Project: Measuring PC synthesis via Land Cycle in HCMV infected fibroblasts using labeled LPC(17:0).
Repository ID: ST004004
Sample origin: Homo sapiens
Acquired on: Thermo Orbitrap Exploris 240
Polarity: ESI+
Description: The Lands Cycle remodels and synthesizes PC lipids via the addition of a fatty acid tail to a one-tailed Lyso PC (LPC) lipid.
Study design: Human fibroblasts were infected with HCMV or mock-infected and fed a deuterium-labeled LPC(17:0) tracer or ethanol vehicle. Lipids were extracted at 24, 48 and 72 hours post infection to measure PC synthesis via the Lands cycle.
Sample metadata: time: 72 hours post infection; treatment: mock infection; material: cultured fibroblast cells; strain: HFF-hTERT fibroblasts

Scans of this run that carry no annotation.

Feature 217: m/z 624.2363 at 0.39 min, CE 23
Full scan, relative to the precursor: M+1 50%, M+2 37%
idx	mz	RelativeIntensity
1	90.4973	999
2	90.4936	963
3	274.6432	862
4	106.9131	789
5	139.4029	782
6	93.2814	769
7	279.6736	758
8	71.2363	752
9	136.7507	745
10	100.9659	715

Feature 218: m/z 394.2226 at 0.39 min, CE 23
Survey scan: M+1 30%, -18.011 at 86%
idx	mz	RelativeIntensity
1	335.3901	999
2	102.9616	924
3	298.2592	895
4	113.8670	885
5	71.0098	844
6	57.9184	826

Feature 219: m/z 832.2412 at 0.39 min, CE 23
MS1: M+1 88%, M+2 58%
idx	mz	RelativeIntensity
1	355.0699	999
2	299.0622	355
3	429.0890	216
4	239.0948	175
5	281.0515	164
6	202.0889	164
7	415.0371	149
8	221.0845	142
9	295.1041	104
10	373.3558	93

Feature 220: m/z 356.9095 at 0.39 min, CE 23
idx	mz	RelativeIntensity
1	202.0657	999
2	228.8098	461
3	81.0642	439

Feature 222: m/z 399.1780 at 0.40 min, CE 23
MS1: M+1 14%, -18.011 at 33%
idx	mz	RelativeIntensity
1	399.1776	999
2	385.8168	30
3	77.9562	28
4	110.0325	27
5	153.9139	24
6	64.9660	23

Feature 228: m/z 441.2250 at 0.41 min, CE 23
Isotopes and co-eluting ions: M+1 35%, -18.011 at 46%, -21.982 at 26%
idx	mz	RelativeIntensity
1	441.2244	999
2	98.6050	50
3	103.7497	46
4	84.4282	46
5	229.5705	44
6	54.3857	44
7	188.4059	44
8	77.4318	44
9	241.7717	43
10	97.5563	39

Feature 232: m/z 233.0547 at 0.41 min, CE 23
idx	mz	RelativeIntensity
1	233.0544	999
2	180.0225	174

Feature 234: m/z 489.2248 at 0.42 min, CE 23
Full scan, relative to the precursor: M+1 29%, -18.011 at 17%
idx	mz	RelativeIntensity
1	489.2249	999
2	136.9871	85
3	221.1428	74
4	75.9815	70
5	286.9382	68
6	74.9858	65

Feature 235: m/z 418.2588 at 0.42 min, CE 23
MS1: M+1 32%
idx	mz	RelativeIntensity
1	64.9118	999
2	145.1486	824
3	327.1412	800
4	246.1138	788
5	279.3480	787
6	73.0359	732

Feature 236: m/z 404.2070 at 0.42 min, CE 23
idx	mz	RelativeIntensity
1	202.0657	999
2	90.8926	518
3	164.1761	495
4	195.1073	485
5	391.0281	485

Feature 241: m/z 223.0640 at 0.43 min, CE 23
idx	mz	RelativeIntensity
1	223.0638	999
2	71.0171	155
3	58.0429	150
4	75.9475	141
5	83.8854	137

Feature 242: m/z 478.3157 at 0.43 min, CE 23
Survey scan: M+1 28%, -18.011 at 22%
idx	mz	RelativeIntensity
1	82.8827	999
2	476.2652	978
3	312.3818	942
4	232.8434	854
5	276.1084	843

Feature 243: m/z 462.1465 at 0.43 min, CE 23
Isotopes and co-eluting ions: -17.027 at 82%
idx	mz	RelativeIntensity
1	98.9440	999
2	384.6283	939
3	216.0026	914
4	82.7475	882
5	68.2506	874
6	100.3065	866
7	94.1823	852
8	69.6592	850
9	358.6342	847
10	91.4729	834

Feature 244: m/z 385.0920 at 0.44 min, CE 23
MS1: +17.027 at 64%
idx	mz	RelativeIntensity
1	385.0908	999
2	344.3133	131
3	60.0077	127
4	51.9769	108

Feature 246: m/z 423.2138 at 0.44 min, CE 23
idx	mz	RelativeIntensity
1	423.2146	999
2	229.7368	111
3	277.7211	87
4	269.9713	82

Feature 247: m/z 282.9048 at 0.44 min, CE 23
idx	mz	RelativeIntensity
1	202.0890	999
2	149.9448	506
3	93.9146	487
4	102.0582	480
5	90.1226	472
6	144.1804	464
7	121.0745	426

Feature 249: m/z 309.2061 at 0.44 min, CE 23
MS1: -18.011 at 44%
idx	mz	RelativeIntensity
1	202.0890	999
2	202.0657	739
3	193.8719	490
4	151.8819	482
5	140.9974	480
6	140.8838	471

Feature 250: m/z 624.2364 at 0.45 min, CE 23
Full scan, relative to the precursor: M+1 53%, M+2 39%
idx	mz	RelativeIntensity
1	202.0658	999
2	582.6587	714
3	385.7620	688
4	532.0146	666
5	206.9482	656
6	525.0670	650
7	114.0246	602

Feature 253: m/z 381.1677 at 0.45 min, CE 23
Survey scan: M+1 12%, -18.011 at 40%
idx	mz	RelativeIntensity
1	381.1670	999
2	211.1661	65
3	51.0596	55
4	271.0180	51

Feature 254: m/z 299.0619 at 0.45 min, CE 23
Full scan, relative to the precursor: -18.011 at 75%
idx	mz	RelativeIntensity
1	299.0614	999
2	202.0890	669
3	183.1122	384
4	225.1267	356
5	78.9797	348
6	173.8652	332

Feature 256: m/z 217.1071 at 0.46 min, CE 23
idx	mz	RelativeIntensity
1	217.1068	999
2	155.0702	370
3	202.0891	281
4	202.0658	213
5	139.1781	166
6	150.8395	151
7	116.9814	151
8	122.0335	148
9	53.9990	139
10	145.8989	137

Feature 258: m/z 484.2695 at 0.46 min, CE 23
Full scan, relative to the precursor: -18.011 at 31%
idx	mz	RelativeIntensity
1	148.0248	999
2	59.9968	942
3	238.1154	935
4	279.0172	934

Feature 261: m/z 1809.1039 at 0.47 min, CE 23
idx	mz	RelativeIntensity
1	970.0002	999
2	277.6155	984
3	237.7871	973
4	390.3240	934
5	309.1327	918
6	554.1406	914

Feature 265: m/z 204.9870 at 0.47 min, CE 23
idx	mz	RelativeIntensity
1	204.9868	999
2	202.0892	192
3	88.9780	138
4	60.0697	111
5	80.1022	107
6	92.1101	100
7	75.8882	99
8	56.9329	96

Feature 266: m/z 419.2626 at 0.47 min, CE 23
idx	mz	RelativeIntensity
1	90.8498	999
2	78.7571	976
3	176.1693	937
4	107.7550	933
5	85.9732	923
6	256.5813	914
7	116.7675	908
8	256.0938	890
9	92.3851	886
10	82.6935	869

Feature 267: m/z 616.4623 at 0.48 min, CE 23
idx	mz	RelativeIntensity
1	181.8377	999
2	400.8983	897
3	288.2859	883
4	69.9046	820

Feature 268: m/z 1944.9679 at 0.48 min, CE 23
idx	mz	RelativeIntensity
1	410.3524	999
2	585.1808	942
3	176.7537	868
4	563.5116	839
5	816.4604	822
6	164.9718	815
7	177.8266	790
8	568.7352	785
9	150.0174	752
10	222.7232	737

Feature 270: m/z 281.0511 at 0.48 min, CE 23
idx	mz	RelativeIntensity
1	281.0517	999
2	203.0706	375
3	130.0925	331

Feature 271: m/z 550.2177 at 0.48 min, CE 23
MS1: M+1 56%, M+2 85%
idx	mz	RelativeIntensity
1	492.0033	999
2	131.9102	980
3	63.0605	938
4	146.0187	927
5	491.9430	910
6	133.1481	902
7	498.4118	898
8	109.9668	833
9	159.2039	832

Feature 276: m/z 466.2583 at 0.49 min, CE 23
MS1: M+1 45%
idx	mz	RelativeIntensity
1	202.0890	999
2	275.1742	639
3	341.1926	602
4	63.9422	501
5	328.2523	487

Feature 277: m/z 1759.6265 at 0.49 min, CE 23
idx	mz	RelativeIntensity
1	202.0889	999
2	521.7122	689
3	514.7000	656
4	178.0569	586
5	325.7617	570
6	180.3387	559
7	704.0055	546
8	349.1888	546
9	167.7923	534
10	332.0517	531

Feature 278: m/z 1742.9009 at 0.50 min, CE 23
idx	mz	RelativeIntensity
1	202.0657	999
2	446.7084	801
3	413.2737	750
4	246.1397	740
5	390.3333	720
6	300.4967	696
7	339.2358	688
8	234.7381	686
9	223.6586	681
10	543.1136	665

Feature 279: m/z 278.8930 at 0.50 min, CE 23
idx	mz	RelativeIntensity
1	218.1877	999
2	87.1085	982
3	71.0480	966

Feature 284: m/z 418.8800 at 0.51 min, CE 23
idx	mz	RelativeIntensity
1	97.8985	999
2	375.2268	959
3	57.9046	911
4	158.0166	905
5	220.1063	869
6	220.7669	815
7	112.9217	743

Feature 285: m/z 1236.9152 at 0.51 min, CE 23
idx	mz	RelativeIntensity
1	202.0888	999
2	663.4002	628
3	316.3307	623
4	237.2291	606
5	309.1193	532

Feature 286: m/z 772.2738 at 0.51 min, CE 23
idx	mz	RelativeIntensity
1	107.9669	999
2	740.9596	908
3	650.9506	890
4	125.9992	812
5	82.9450	771
6	253.3196	760
7	320.7876	760
8	296.7670	756
9	215.8757	749
10	90.9800	741

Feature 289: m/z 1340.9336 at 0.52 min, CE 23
idx	mz	RelativeIntensity
1	202.0891	999
2	168.8080	661
3	1027.6528	657
4	1029.1284	654
5	176.9655	551
6	247.0569	548
7	309.1058	523
8	284.2784	517
9	284.1255	515

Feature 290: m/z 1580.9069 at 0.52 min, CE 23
idx	mz	RelativeIntensity
1	1497.8600	999
2	485.0051	962
3	321.3855	928
4	1183.9415	860
5	196.1391	769
6	219.4490	739

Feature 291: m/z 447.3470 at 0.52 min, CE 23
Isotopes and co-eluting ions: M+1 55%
idx	mz	RelativeIntensity
1	429.1453	999
2	236.0574	675
3	197.0541	662
4	112.0515	632
5	239.0137	625

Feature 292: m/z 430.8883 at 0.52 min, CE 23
idx	mz	RelativeIntensity
1	361.0255	999
2	360.0283	410
3	415.0393	352
4	338.1750	342
5	327.1093	336
6	341.6679	312
7	259.9730	309
8	128.1432	306
9	320.0880	298

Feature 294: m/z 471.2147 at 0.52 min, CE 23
idx	mz	RelativeIntensity
1	471.2134	999
2	127.4863	230
3	211.9269	196
4	98.4367	189
5	85.5909	178
6	87.3533	175
7	57.0097	171
8	55.5435	169
9	54.3039	167
10	83.2388	164

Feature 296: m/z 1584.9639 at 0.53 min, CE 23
idx	mz	RelativeIntensity
1	840.3412	999
2	999.1869	991
3	378.0567	959
4	189.9646	921
5	247.5721	909
6	559.4017	866

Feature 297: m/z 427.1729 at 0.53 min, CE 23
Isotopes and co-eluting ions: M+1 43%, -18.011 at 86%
idx	mz	RelativeIntensity
1	427.1703	999
2	336.6319	204
3	74.8244	204
4	405.4033	191
5	171.6021	190
6	373.9487	189
7	59.8620	182
8	63.1343	170
9	180.5074	170
10	155.5093	169

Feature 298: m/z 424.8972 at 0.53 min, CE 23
idx	mz	RelativeIntensity
1	72.0112	999
2	397.0094	926
3	135.9684	915
4	223.0405	887
5	378.7682	822
6	110.0678	820

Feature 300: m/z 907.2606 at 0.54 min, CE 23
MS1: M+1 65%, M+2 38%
idx	mz	RelativeIntensity
1	355.0710	999
2	356.0712	689
3	535.0673	625
4	319.2274	606
5	107.9671	605
6	372.9015	597
7	458.2423	559
8	562.4705	559
9	168.8229	548
10	344.0109	539

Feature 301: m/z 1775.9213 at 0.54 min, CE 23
idx	mz	RelativeIntensity
1	202.0890	999
2	202.0659	958
3	997.6110	684
4	1503.8508	643
5	480.2602	640
6	557.4655	605
7	254.9953	592
8	1083.9094	577
9	222.6898	570
10	224.5672	551

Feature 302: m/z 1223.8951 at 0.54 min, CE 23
idx	mz	RelativeIntensity
1	202.0890	999
2	975.9804	791
3	512.8674	557
4	464.5569	546
5	524.3318	546
6	853.8146	523
7	501.3712	495
8	531.9606	474
9	581.0689	474
10	538.7874	440

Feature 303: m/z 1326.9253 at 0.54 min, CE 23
idx	mz	RelativeIntensity
1	894.3990	999
2	1230.5145	979
3	166.0237	950
4	400.7392	919
5	530.9821	883

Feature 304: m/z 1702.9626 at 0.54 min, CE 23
idx	mz	RelativeIntensity
1	1304.8251	999
2	1006.2337	984
3	1258.5359	938
4	605.8820	882
5	651.0607	850
6	562.8876	807

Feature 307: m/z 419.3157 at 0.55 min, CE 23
idx	mz	RelativeIntensity
1	74.4280	999
2	330.4580	828
3	186.4111	782
4	102.3778	767
5	184.1531	727
6	75.5590	697
7	100.3233	687
8	166.6153	643

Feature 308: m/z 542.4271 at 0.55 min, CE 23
idx	mz	RelativeIntensity
1	332.8748	999
2	69.6033	929
3	89.0000	901
4	70.6175	900
5	133.6561	868
6	62.6041	846
7	72.2994	831
8	63.1716	829
9	76.7911	802
10	137.8642	787

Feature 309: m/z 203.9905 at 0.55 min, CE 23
idx	mz	RelativeIntensity
1	203.9905	999
2	202.0657	327
3	63.0714	213
4	165.1991	193

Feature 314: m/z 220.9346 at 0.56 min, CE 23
idx	mz	RelativeIntensity
1	90.9767	999
2	88.9781	329
3	112.9036	324
4	195.1730	317
5	100.8668	295
6	178.1372	294
7	70.0476	293
8	215.8920	292
9	73.1078	290
10	79.8687	266

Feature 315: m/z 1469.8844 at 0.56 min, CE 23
idx	mz	RelativeIntensity
1	1461.5881	999
2	1114.3344	967
3	151.1278	911
4	589.6476	885

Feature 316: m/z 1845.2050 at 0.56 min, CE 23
idx	mz	RelativeIntensity
1	391.0528	999
2	993.4221	984
3	605.9568	876
4	1345.9656	860
5	243.3165	835
6	184.5467	767

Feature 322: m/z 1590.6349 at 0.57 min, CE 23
idx	mz	RelativeIntensity
1	659.5147	999
2	522.8864	996
3	255.6652	954

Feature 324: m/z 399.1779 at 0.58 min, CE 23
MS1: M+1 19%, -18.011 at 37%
idx	mz	RelativeIntensity
1	399.1776	999
2	110.9122	25
3	233.1600	25
4	81.0835	24
5	278.2530	23
6	142.1849	23
7	91.9634	22

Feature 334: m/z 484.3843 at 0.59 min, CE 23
idx	mz	RelativeIntensity
1	291.8040	999
2	463.4289	913
3	78.9577	910
4	360.4073	877
5	63.0164	850
6	305.1186	846
7	197.0011	776

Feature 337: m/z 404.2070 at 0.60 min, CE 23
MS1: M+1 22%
idx	mz	RelativeIntensity
1	112.0414	999
2	111.2006	857
3	66.6109	838
4	64.4141	829
5	401.3577	807
6	184.1146	795
7	88.5374	759
8	61.1237	751
9	105.1992	720
10	86.5403	710

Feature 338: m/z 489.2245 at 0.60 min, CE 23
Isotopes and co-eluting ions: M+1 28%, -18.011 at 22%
idx	mz	RelativeIntensity
1	489.2248	999
2	142.3422	70
3	83.5876	66
4	241.5130	65
5	153.0086	63
6	232.4582	62
7	59.7995	61
8	90.4687	59
